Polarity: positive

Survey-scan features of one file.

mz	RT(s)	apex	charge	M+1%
470.474	945	5.8e1	-	-
409.351	945	5.7e1	-	-
457.355	945	4.6e1	-	-
649.636	945	4.6e1	-	-
647.627	945	4.5e1	-	-
660.494	945	4.0e1	-	-
551.535	946	1.1e2	-	-
549.514	946	1.1e2	-	-
533.472	946	1.0e2	-	-
512.420	946	9.6e1	-	-
702.546	946	8.8e1	1	57
553.550	946	8.4e1	-	-
477.418	946	8.3e1	-	-
567.567	946	6.8e1	-	-
449.385	946	6.2e1	-	-
688.679	946	4.4e1	-	-
355.291	946	3.8e1	-	-
625.648	946	3.7e1	-	-
556.590	946	3.1e1	-	-
615.518	946	9.3e1	-	-
495.460	946	8.6e1	-	-
478.443	946	7.7e1	-	-
459.349	946	6.5e1	-	-
670.588	946	6.2e1	-	-
462.394	946	6.2e1	-	-
533.360	946	3.8e1	-	-
402.294	946	3.3e1	-	-
568.579	947	8.8e1	-	-
616.580	947	8.6e1	-	-
515.426	947	7.4e1	-	-
408.359	947	7.0e1	-	-
501.406	947	5.6e1	-	-
541.555	947	5.3e1	-	-
142.993	947	5.3e1	-	-
145.960	947	5.2e1	-	-
434.364	947	3.5e1	-	-
619.435	947	3.5e1	-	-
594.599	947	1.1e2	-	-
498.502	947	9.5e1	-	-
491.433	947	7.8e1	-	-
436.385	947	7.5e1	-	-
617.574	947	5.6e1	-	-
397.343	947	5.3e1	-	-
486.386	947	4.8e1	-	-
336.297	947	4.8e1	-	-
273.166	947	4.6e1	-	-
513.534	947	3.9e1	-	-
666.693	947	3.3e1	-	-
614.490	948	1.2e2	-	-
644.603	948	7.5e1	-	-
479.435	948	6.6e1	-	-
461.387	948	6.2e1	-	-
631.593	948	5.5e1	-	-
427.372	948	5.4e1	-	-
100.015	948	4.9e1	-	-
672.648	948	4.2e1	-	-
715.206	948	3.0e1	-	-
401.294	948	9.6e1	-	-
366.320	948	8.7e1	-	-
453.409	948	7.0e1	-	-
463.401	948	6.3e1	-	-
658.639	948	6.3e1	-	-
483.393	948	5.1e1	-	-
628.482	948	5.0e1	-	-
686.531	948	3.4e1	-	-
575.535	949	7.9e1	-	-
411.363	949	7.5e1	-	-
703.549	949	6.2e1	1	60
488.417	949	5.7e1	-	-
291.252	949	5.2e1	-	-
624.543	949	5.1e1	-	-
568.455	949	4.7e1	-	-
434.375	949	4.3e1	-	-
471.369	949	4.1e1	-	-
584.493	949	9.3e1	-	-
547.491	949	8.7e1	-	-
511.499	949	8.6e1	-	-
465.409	949	8.5e1	-	-
582.596	949	7.7e1	-	-
365.295	949	5.2e1	-	-
448.391	949	4.9e1	-	-
678.263	949	4.7e1	-	-
688.535	949	4.2e1	-	-
103.957	949	4.2e1	-	-
458.371	949	4.0e1	-	-
102.093	949	3.8e1	-	-
217.105	949	3.8e1	-	-
282.281	949	3.4e1	-	-
542.445	950	1.1e2	-	-
588.550	950	1.1e2	-	-
485.386	950	1.0e2	-	-
525.517	950	8.8e1	-	-
692.621	950	8.8e1	-	-
544.478	950	8.5e1	-	-
684.605	950	8.0e1	-	-
630.594	950	7.9e1	-	-
662.649	950	7.9e1	-	-
423.347	950	7.3e1	-	-
476.417	950	7.1e1	-	-
581.578	950	6.7e1	-	-
693.633	950	5.5e1	-	-
569.598	950	3.8e1	-	-
610.193	950	3.5e1	-	-
524.406	950	3.4e1	-	-
716.695	950	3.3e1	-	-
396.337	950	1.0e2	-	-
504.451	950	8.3e1	-	-
553.557	950	8.1e1	-	-
443.341	950	7.8e1	-	-
610.629	950	7.6e1	-	-
516.439	950	7.4e1	-	-
609.623	950	6.3e1	-	-
456.457	950	5.2e1	-	-
412.387	950	3.8e1	-	-
602.558	951	9.9e1	-	-
512.412	951	9.5e1	-	-
509.487	951	8.7e1	-	-
565.553	951	8.7e1	-	-
616.592	951	8.5e1	-	-
478.432	951	8.5e1	-	-
746.565	951	7.3e1	1	61
533.481	951	7.1e1	-	-
421.357	951	6.9e1	-	-
559.494	951	6.8e1	-	-
407.929	951	4.2e1	-	-
687.201	951	3.1e1	-	-
406.934	951	1.1e2	-	-
527.433	951	9.4e1	-	-
579.562	951	9.0e1	-	-
540.448	951	7.6e1	-	-
616.471	951	7.6e1	-	-
662.662	951	7.2e1	-	-
595.598	951	6.9e1	-	-
700.570	951	6.8e1	-	-
488.401	951	6.5e1	-	-
502.433	951	5.9e1	-	-
555.566	951	5.9e1	-	-
354.292	951	4.9e1	-	-
393.225	951	3.8e1	-	-
686.189	951	3.1e1	-	-
604.582	952	1.2e2	-	-
563.529	952	1.0e2	-	-
422.366	952	7.2e1	-	-
471.358	952	5.1e1	-	-
426.403	952	4.7e1	-	-
100.013	952	3.7e1	-	-
526.538	952	1.0e2	-	-
397.218	952	8.9e1	-	-
648.635	952	8.7e1	-	-
223.988	952	7.8e1	-	-
291.257	952	5.4e1	-	-
555.454	952	5.2e1	-	-
688.668	952	4.5e1	-	-
426.393	952	3.7e1	-	-
702.694	952	3.6e1	-	-
696.622	952	3.3e1	-	-
327.258	952	3.2e1	-	-
612.642	952	3.2e1	-	-
539.531	953	9.3e1	-	-
453.410	953	7.6e1	-	-
437.380	953	6.9e1	-	-
470.472	953	6.0e1	-	-
541.441	953	5.7e1	-	-
448.375	953	5.0e1	-	-
336.297	953	4.4e1	-	-
355.293	953	4.0e1	-	-
791.597	953	3.4e1	-	-
466.418	953	1.1e2	-	-
571.474	953	9.7e1	-	-
646.625	953	9.5e1	-	-
447.360	953	8.2e1	-	-
605.581	953	8.1e1	-	-
545.477	953	7.9e1	-	-
391.295	953	7.1e1	-	-
659.531	953	6.8e1	-	-
676.666	953	6.8e1	-	-
245.885	953	3.7e1	-	-
195.125	953	3.3e1	-	-
518.466	954	9.5e1	-	-
591.567	954	9.4e1	-	-
616.584	954	9.4e1	-	-
585.505	954	8.0e1	-	-
643.548	954	6.4e1	-	-
698.610	954	6.2e1	-	-
572.533	954	6.1e1	-	-
635.631	954	5.5e1	-	-
409.358	954	5.1e1	-	-
541.558	954	5.1e1	-	-
623.638	954	5.0e1	-	-
610.528	954	4.2e1	-	-
442.434	954	3.4e1	-	-
182.965	954	1.1e2	-	-
615.512	954	1.1e2	-	-
401.294	954	1.0e2	1	39
509.477	954	9.4e1	-	-
141.961	954	9.3e1	-	-
650.659	954	8.5e1	-	-
555.560	954	6.7e1	-	-
716.575	954	6.1e1	-	-
644.498	954	5.7e1	-	-
